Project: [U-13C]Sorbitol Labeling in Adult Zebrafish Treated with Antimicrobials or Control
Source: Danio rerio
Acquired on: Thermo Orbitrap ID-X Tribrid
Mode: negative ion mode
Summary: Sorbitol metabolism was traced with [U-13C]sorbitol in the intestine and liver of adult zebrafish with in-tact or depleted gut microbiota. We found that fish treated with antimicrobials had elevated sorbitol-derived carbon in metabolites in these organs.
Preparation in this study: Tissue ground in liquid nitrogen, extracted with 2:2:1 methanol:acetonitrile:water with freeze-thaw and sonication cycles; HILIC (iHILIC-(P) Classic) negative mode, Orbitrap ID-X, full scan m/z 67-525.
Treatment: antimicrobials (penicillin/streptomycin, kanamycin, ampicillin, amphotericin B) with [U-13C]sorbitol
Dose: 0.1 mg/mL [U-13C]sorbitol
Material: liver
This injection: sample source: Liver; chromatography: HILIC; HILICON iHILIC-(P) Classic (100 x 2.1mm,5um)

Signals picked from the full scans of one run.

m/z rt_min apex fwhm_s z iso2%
106.041 0.08 2.6e5 2 1 -
135.945 0.10 2.4e5 4 - -
155.002 0.10 2.1e5 16 - -
123.902 0.10 1.1e5 6 - -
156.991 0.10 1.1e5 7 1 4
137.940 0.10 9.6e4 3 - -
112.986 0.11 5.8e5 3 1 -
162.983 0.11 2.9e5 21 - -
83.025 0.11 1.0e5 4 - -
141.017 0.12 8.2e5 4 1 -
141.017 0.14 7.9e5 2 - -
112.986 0.18 5.4e5 4 - -
134.895 0.18 1.2e5 2 - -
119.035 0.25 7.6e5 3 - -
112.986 0.27 4.7e5 2 - -
134.895 0.27 1.3e5 33 - -
119.035 0.29 7.7e5 4 - -
112.986 0.32 4.8e5 7 - -
146.966 0.35 3.9e5 63 - -
112.986 0.38 4.6e5 7 - -
116.929 0.42 9.1e4 12 - -
119.035 0.46 7.7e5 2 - -
112.986 0.46 4.3e5 8 1 -
119.035 0.56 8.0e5 2 1 -
155.002 0.56 2.1e5 2 - -
112.986 0.71 3.9e5 7 - -
119.035 0.75 8.0e5 12 1 -
155.002 0.77 2.1e5 3 - -
119.035 0.80 8.1e5 6 - -
119.035 0.86 8.1e5 3 - -
112.986 0.88 3.8e5 11 - -
112.986 0.99 3.6e5 2 - -
119.035 1.02 8.1e5 3 - -
112.986 1.16 4.0e5 5 - -
141.017 1.17 6.7e5 3 - -
155.002 1.17 2.5e5 10 - -
182.989 1.17 1.1e5 29 - -
509.331 1.19 2.9e5 4 1 2
473.283 1.19 2.2e5 4 1 3
293.178 1.20 9.3e4 4 1 3
339.200 1.21 3.2e5 4 1 3
325.185 1.22 5.1e5 4 1 3
265.148 1.22 2.7e5 4 1 2
311.169 1.23 4.7e5 4 1 2
321.174 1.24 3.0e5 4 1 3
297.153 1.24 2.6e5 4 1 2
434.237 1.24 1.2e5 4 1 3
362.237 1.25 2.8e5 5 1 4
309.280 1.26 1.0e5 4 1 3
327.233 1.27 2.5e6 4 1 1
329.249 1.27 1.2e5 5 1 2
283.264 1.28 4.1e6 5 1 1
396.348 1.28 1.0e5 6 1 -
281.249 1.28 2.6e6 5 1 1
119.035 1.28 1.9e6 4 - -
279.233 1.28 1.6e6 4 1 1
416.022 1.28 1.9e5 5 1 4
301.217 1.28 1.7e5 4 1 -
303.233 1.28 8.6e4 4 1 -
255.233 1.29 7.5e6 5 1 1
253.217 1.30 1.2e5 3 1 29
239.129 1.31 8.1e5 4 1 1
473.218 1.31 9.8e4 6 1 5
227.202 1.32 1.9e5 4 1 -
454.227 1.33 1.6e5 5 1 4
213.186 1.33 1.5e5 5 1 -
328.159 1.33 1.2e5 4 1 -
864.576 1.34 1.2e5 6 1 18
378.232 1.35 1.2e6 4 1 2
199.170 1.36 4.7e5 5 1 -
790.539 1.36 1.3e5 6 1 12
309.171 1.37 4.3e5 6 1 1
236.105 1.37 1.4e5 4 1 -
293.176 1.38 5.7e6 5 1 1
185.155 1.38 3.2e5 4 1 -
221.155 1.38 8.7e4 5 1 -
119.035 1.39 1.7e6 3 - -
171.139 1.41 1.2e6 5 1 -
513.289 1.42 3.0e5 4 1 -
157.123 1.44 7.0e6 5 1 -
119.035 1.45 2.5e6 5 - -
360.149 1.45 1.2e6 5 1 2
515.305 1.46 1.5e6 6 1 2
346.133 1.48 9.7e5 2 1 2
143.108 1.48 6.1e5 3 1 -
538.321 1.48 2.7e5 3 1 -
344.154 1.48 1.9e5 3 1 -
388.180 1.49 2.7e5 3 1 5
381.192 1.49 2.4e5 3 1 -
356.172 1.49 1.0e5 2 1 -
248.096 1.49 2.2e5 3 1 5
241.144 1.49 1.1e5 4 1 -
119.035 1.50 2.7e6 2 1 1
529.284 1.50 8.2e5 3 1 -
332.117 1.50 4.6e5 3 1 3
171.103 1.50 2.5e5 3 1 -
362.164 1.50 2.2e5 2 1 -
364.180 1.50 1.8e5 2 1 6
173.118 1.50 1.5e5 3 1 -
290.106 1.50 1.4e5 2 1 -
333.091 1.50 1.4e5 3 1 -
336.148 1.50 1.0e5 2 - -
242.049 1.50 9.1e4 3 - -
145.087 1.50 8.7e4 4 - -
531.300 1.51 5.2e7 3 1 4
498.290 1.51 1.7e6 2 1 3
514.285 1.51 1.6e6 2 1 3
547.294 1.51 2.0e5 2 1 -
348.102 1.51 1.6e5 3 1 -
532.279 1.51 9.8e4 3 - -
532.322 1.51 1.3e5 2 - -
157.087 1.51 1.3e5 4 - -
119.035 1.53 2.3e6 4 - -
227.129 1.53 1.2e5 7 1 -
112.986 1.54 2.8e5 4 - -
187.098 1.54 2.5e5 8 - -
234.080 1.55 8.8e4 5 1 -
141.017 1.56 8.7e5 2 - -
217.003 1.57 1.4e5 9 - -
141.017 1.59 8.8e5 6 - -
112.986 1.60 2.6e5 3 - -
141.017 1.64 7.5e5 4 - -
112.986 1.67 2.3e5 4 - -
89.024 1.67 1.1e5 11 - -
112.986 1.69 2.2e5 2 - -
155.002 1.69 1.7e5 3 - -
112.986 1.71 2.4e5 7 - -
141.017 1.72 7.5e5 7 - -
89.025 1.72 1.1e5 4 1 -
119.035 1.74 8.7e5 3 - -
157.123 1.91 1.6e5 26 - -
112.986 1.92 2.3e5 7 - -
155.002 1.94 6.8e5 2 - -
94.981 1.95 2.2e5 7 - -
157.051 1.95 1.0e5 9 1 -
141.017 1.96 1.1e6 4 1 1
96.970 1.96 1.0e5 9 - -
119.035 1.97 1.9e6 10 - -
141.017 1.97 1.2e6 5 - -
155.002 1.98 1.0e6 5 1 1
116.929 2.01 3.6e5 2 - -
155.002 2.01 1.0e6 3 - -
217.003 2.01 9.7e4 18 - -
514.285 2.02 2.6e5 16 1 3
141.017 2.04 1.0e6 3 - -
283.264 2.11 1.1e5 26 - -
141.017 2.11 9.9e5 3 - -
293.176 2.11 1.6e5 25 - -
155.002 2.14 9.1e5 4 - -
360.149 2.14 9.7e4 9 1 4
116.929 2.15 4.1e5 2 - -
255.233 2.15 2.3e5 27 - -
119.035 2.15 1.6e6 1 - -
112.986 2.15 2.8e5 2 - -
182.989 2.21 1.7e5 21 - -
141.017 2.22 9.5e5 9 - -
116.929 2.22 4.5e5 5 - -
116.929 2.23 4.2e5 3 - -
112.986 2.26 1.3e6 6 - -
513.289 2.27 2.3e5 2 - -
346.133 2.27 2.1e5 3 - -
119.035 2.27 2.4e6 8 - -
515.305 2.27 1.3e6 2 - -
68.996 2.28 2.4e5 5 - -
173.424 2.29 8.2e5 2 - -
173.423 2.30 6.2e5 3 - -
78.959 2.30 1.5e5 2 - -
129.056 2.31 1.7e5 3 - -
96.970 2.31 1.1e5 2 - -
531.300 2.31 1.5e8 2 1 4
242.049 2.31 5.6e6 2 1 -
498.290 2.31 3.7e6 2 1 -
529.285 2.31 2.6e6 2 1 -
547.294 2.31 9.5e5 2 1 -
545.279 2.31 2.1e5 1 - -
132.827 2.31 2.1e5 1 - -
132.825 2.31 1.8e5 1 - -
228.033 2.31 1.8e5 4 - -
119.035 2.32 2.6e6 3 - -
348.102 2.32 1.9e5 2 - -
143.071 2.32 1.3e5 4 - -
187.098 2.33 5.5e5 4 1 -
119.035 2.36 1.8e6 3 1 -
185.082 2.37 9.1e4 5 - -
119.035 2.39 1.1e6 2 - -
129.019 2.40 5.4e5 3 - -
141.017 2.41 5.5e5 3 - -
514.285 2.44 6.7e5 7 1 2
129.019 2.45 7.5e5 8 1 -
85.030 2.45 1.2e5 6 1 -
129.020 2.47 7.5e5 2 1 -
155.002 2.47 2.3e5 4 - -
112.986 2.49 3.4e5 5 - -
119.035 2.51 8.1e5 4 - -
141.017 2.54 6.2e5 137 - -
112.986 2.54 3.5e5 4 - -
119.035 2.56 8.1e5 3 - -
129.056 2.58 1.3e5 19 1 -
112.986 2.63 3.3e5 4 1 -
204.981 2.65 2.6e5 6 1 1
115.004 2.69 2.4e5 4 - -
155.002 2.70 2.3e5 4 1 -
121.030 2.71 8.2e5 2 1 -
112.986 2.71 3.1e5 5 - -
121.030 2.74 7.2e5 4 - -
115.004 2.76 3.3e5 5 1 -
112.986 2.79 3.1e5 4 - -
119.035 2.80 7.7e5 11 - -
121.030 2.81 2.1e5 2 - -
115.004 2.81 2.0e5 2 - -
112.986 2.87 3.2e5 5 1 -
119.035 2.93 8.0e5 13 1 -
115.040 2.99 8.5e4 7 - -
83.025 3.00 9.4e4 4 - -
83.025 3.03 1.0e5 5 1 -
155.002 3.04 2.3e5 2 - -
112.986 3.05 3.2e5 12 1 -
119.035 3.10 7.8e5 2 - -
112.986 3.11 3.1e5 2 - -
234.081 3.11 1.2e5 8 1 2
119.035 3.15 7.8e5 2 - -
119.035 3.17 7.9e5 9 - -
119.035 3.20 8.0e5 7 - -
155.002 3.20 2.3e5 2 1 -
112.986 3.24 3.2e5 7 - -
145.014 3.27 9.1e4 8 1 -
112.986 3.28 3.2e5 5 - -
182.989 3.29 1.4e5 74 - -
326.111 3.31 3.8e5 11 1 1
329.085 3.31 1.0e5 10 1 -
134.047 3.32 2.4e5 11 1 -
103.040 3.33 2.4e5 10 - -
119.035 3.36 7.5e5 2 - -
112.986 3.38 3.2e5 6 - -
115.040 3.39 2.3e5 2 - -
155.002 3.41 2.4e5 2 - -
103.040 3.44 4.4e5 2 - -
115.040 3.45 3.2e5 2 1 -
112.986 3.45 3.2e5 6 - -
119.035 3.47 7.4e5 2 - -
115.040 3.47 3.3e5 2 1 -
103.040 3.49 5.6e5 2 - -
115.040 3.49 3.3e5 10 - -
103.040 3.52 6.0e5 8 1 -
155.002 3.52 2.1e5 2 - -
182.989 3.54 1.2e5 2 - -
112.986 3.55 3.0e5 3 - -
119.035 3.58 7.5e5 3 1 -
112.986 3.58 3.1e5 2 1 -
73.030 3.60 9.8e4 3 1 -
73.030 3.62 9.4e4 2 1 -
112.986 3.65 3.2e5 2 - -
112.986 3.68 3.3e5 5 - -
119.035 3.75 7.8e5 3 - -
87.009 3.76 1.3e5 11 1 -
119.035 3.77 8.0e5 10 - -
112.986 3.78 3.3e5 8 - -
87.009 3.78 1.3e5 2 1 -
112.986 3.83 3.2e5 2 - -
112.986 3.86 3.2e5 2 1 -
135.031 3.87 1.4e5 8 1 -
112.986 3.88 3.3e5 3 1 -
119.035 3.92 8.0e5 7 - -
119.035 3.97 7.9e5 2 - -
112.986 3.98 3.3e5 11 - -
101.024 3.99 1.5e5 4 - -
101.025 4.02 2.0e5 2 - -
101.024 4.06 3.1e5 4 - -
101.025 4.09 3.3e5 4 - -
71.014 4.09 1.9e5 5 1 -
112.986 4.15 3.0e5 2 - -
101.025 4.15 2.6e5 2 1 -
71.014 4.15 1.8e5 5 - -
101.025 4.17 2.8e5 4 - -
119.035 4.20 7.9e5 2 - -
112.986 4.20 3.2e5 21 1 -
155.002 4.20 2.1e5 6 - -
101.025 4.20 1.4e5 2 - -
119.035 4.25 7.9e5 7 1 -
124.984 4.33 9.5e4 10 - -
146.966 4.34 6.0e5 20 1 -
119.035 4.35 7.7e5 4 - -
155.002 4.40 1.9e5 4 - -
254.016 4.45 1.6e5 24 - -
103.040 4.51 1.8e5 13 1 -
119.035 4.55 7.8e5 14 - -
166.018 4.55 1.8e5 11 1 -
119.035 4.57 7.5e5 3 - -
155.002 4.58 2.0e5 3 - -
112.986 4.60 3.2e5 8 1 -
89.024 4.63 1.6e5 46 - -
112.986 4.66 3.1e5 10 1 -
218.104 4.67 2.7e5 11 1 -
89.024 4.69 4.9e5 2 - -
176.093 4.70 5.0e5 11 1 -
141.017 4.71 5.2e5 2 - -
143.035 4.71 1.1e5 9 1 -
119.035 4.73 6.1e5 4 - -
89.025 4.75 4.1e6 3 - -
112.986 4.78 2.2e5 12 - -
89.025 4.80 6.5e6 2 1 -
89.025 4.84 7.5e6 4 1 -
267.074 4.84 2.6e5 9 1 -
89.025 4.86 7.5e6 2 1 1
89.025 4.88 7.6e6 9 1 1
187.043 4.89 1.1e5 11 - -
89.026 4.92 1.7e5 10 1 3
119.035 4.99 4.4e5 5 1 -
130.088 4.99 2.8e5 3 - -
112.986 5.01 2.7e5 8 - -
90.028 5.01 1.6e5 4 - -
89.025 5.04 3.4e6 4 - -
89.025 5.07 1.9e6 2 - -
164.072 5.07 1.9e5 10 1 -
130.088 5.09 7.1e5 9 1 -
89.025 5.11 1.2e6 2 - -
89.025 5.13 1.0e6 2 - -
141.017 5.13 5.8e5 13 - -
112.986 5.13 3.3e5 7 - -
119.035 5.15 7.2e5 4 - -
89.025 5.16 7.8e5 5 - -
146.966 5.17 3.0e5 4 - -
89.025 5.24 4.4e5 4 - -
146.966 5.27 3.2e5 16 - -
141.017 5.31 6.8e5 19 - -
130.087 5.31 2.3e5 2 - -
112.986 5.32 3.3e5 2 1 -
119.035 5.34 8.7e5 38 - -
112.986 5.34 3.4e5 16 - -
89.025 5.35 3.2e5 4 - -
171.066 5.39 4.8e5 5 1 -
130.087 5.40 3.8e5 7 1 -
112.986 5.40 3.2e5 2 - -
89.025 5.41 2.5e5 9 - -
141.017 5.45 4.7e5 2 - -
130.088 5.46 2.7e5 4 - -
124.992 5.46 1.8e5 4 1 2
124.992 5.48 1.8e5 2 1 2
150.042 5.49 2.1e5 4 1 -
128.035 5.51 1.6e5 8 1 -
150.042 5.56 1.0e6 9 1 -
155.002 5.56 2.2e5 5 - -
121.031 5.57 1.2e5 5 1 -
150.042 5.58 1.0e6 3 1 -
141.017 5.60 4.2e5 2 - -
155.002 5.60 2.2e5 5 - -
121.031 5.61 1.4e5 2 1 1
89.025 5.62 2.2e5 12 - -
150.042 5.67 5.4e5 3 - -
112.986 5.67 3.3e5 2 - -
121.031 5.70 1.5e5 18 1 3
119.035 5.79 6.4e5 3 - -
196.073 5.81 2.6e6 8 1 -
155.002 5.82 2.1e5 4 - -
141.017 5.83 4.3e5 2 - -
112.986 5.83 3.3e5 2 - -
112.986 5.85 3.4e5 2 - -
155.002 5.90 2.4e5 12 1 -
112.986 5.91 3.5e5 4 - -
182.989 5.91 1.1e5 121 1 -
112.986 5.94 3.5e5 4 - -
112.986 5.95 3.5e5 2 - -
146.966 5.96 8.9e4 8 - -
141.017 5.97 5.8e5 2 - -
89.024 5.97 1.8e5 6 - -
112.986 5.99 3.5e5 2 - -
89.025 6.00 1.8e5 7 - -
141.017 6.10 5.8e5 2 - -
197.076 6.11 1.2e5 12 - -
112.986 6.14 3.6e5 6 - -
89.025 6.14 1.7e5 4 - -
89.025 6.16 1.6e5 4 - -
155.002 6.23 1.6e5 3 - -
89.025 6.23 1.6e5 2 1 -
116.072 6.27 4.3e5 10 1 -
146.966 6.29 1.1e5 13 - -
112.986 6.31 3.6e5 8 1 -
89.025 6.32 1.6e5 5 - -
112.986 6.33 3.6e5 2 1 -
119.035 6.36 7.7e5 2 - -
141.017 6.38 6.2e5 18 - -
89.025 6.40 1.5e5 7 - -
112.986 6.45 3.3e5 2 - -
196.073 6.46 2.0e6 11 1 -
119.035 6.48 7.3e5 2 - -
141.017 6.49 6.1e5 2 - -
112.986 6.49 3.2e5 2 - -
89.025 6.54 1.6e5 5 1 -
119.035 6.60 8.0e5 2 - -
112.986 6.60 3.6e5 2 - -
89.024 6.61 1.5e5 3 - -
112.986 6.62 3.8e5 2 - -
146.966 6.63 2.0e5 13 - -
112.986 6.64 3.5e5 2 - -
165.034 6.68 2.5e5 2 1 -
112.986 6.69 3.8e5 2 - -
112.986 6.72 3.8e5 5 - -
165.034 6.74 4.2e5 8 - -
220.119 6.75 1.8e5 10 - -
146.966 6.76 1.1e5 4 - -
